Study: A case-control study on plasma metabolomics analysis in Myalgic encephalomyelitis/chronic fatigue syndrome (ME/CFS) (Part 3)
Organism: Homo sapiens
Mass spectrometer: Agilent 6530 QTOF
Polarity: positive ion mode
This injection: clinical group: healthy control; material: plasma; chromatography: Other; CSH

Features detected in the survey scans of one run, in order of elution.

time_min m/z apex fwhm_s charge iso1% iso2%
2.35 386.270 6.6e3 2 - - -
2.35 166.099 6.3e3 34 - - -
2.35 255.232 3.8e3 11 - - -
2.36 250.987 6.1e3 39 - - -
2.36 482.401 4.2e3 2 - - -
2.36 650.438 3.8e3 7 1 57 -
2.36 367.269 3.2e3 10 - - -
2.37 146.981 2.6e3 18 - - -
2.37 195.122 8.6e3 83 - - -
2.37 438.377 6.6e3 4 1 38 -
2.37 240.226 4.5e3 20 - - -
2.37 559.945 4.4e3 10 - - -
2.37 394.352 4.2e3 4 - - -
2.37 214.193 3.4e3 21 - - -
2.38 226.211 8.5e3 32 - - -
2.38 440.216 2.5e3 27 - - -
2.40 350.306 1.0e4 12 - - -
2.40 140.075 2.7e3 10 - - -
2.41 230.140 7.1e3 14 - - -
2.41 138.125 4.0e3 5 - - -
2.41 424.264 4.0e3 3 - - -
2.41 120.092 2.3e3 2 - - -
2.42 550.390 3.3e3 3 1 45 -
2.42 536.914 2.3e3 35 - - -
2.43 545.928 2.4e3 9 - - -
2.45 228.107 3.6e3 23 - - -
2.45 276.196 3.2e3 18 - - -
2.46 228.204 3.9e3 9 - - -
2.46 440.212 2.4e3 5 - - -
2.47 200.078 4.7e3 8 - - -
2.47 214.089 3.2e3 16 - - -
2.47 217.108 2.9e3 7 - - -
2.47 783.497 2.4e3 5 - - -
2.47 269.229 4.3e3 4 - - -
2.48 428.375 4.5e3 4 1 33 -
2.48 214.190 2.8e3 3 - - -
2.50 205.187 3.1e3 3 - - -
2.50 167.106 2.4e3 5 - - -
2.51 351.303 3.0e3 2 - - -
2.51 385.376 9.2e3 4 1 24 -
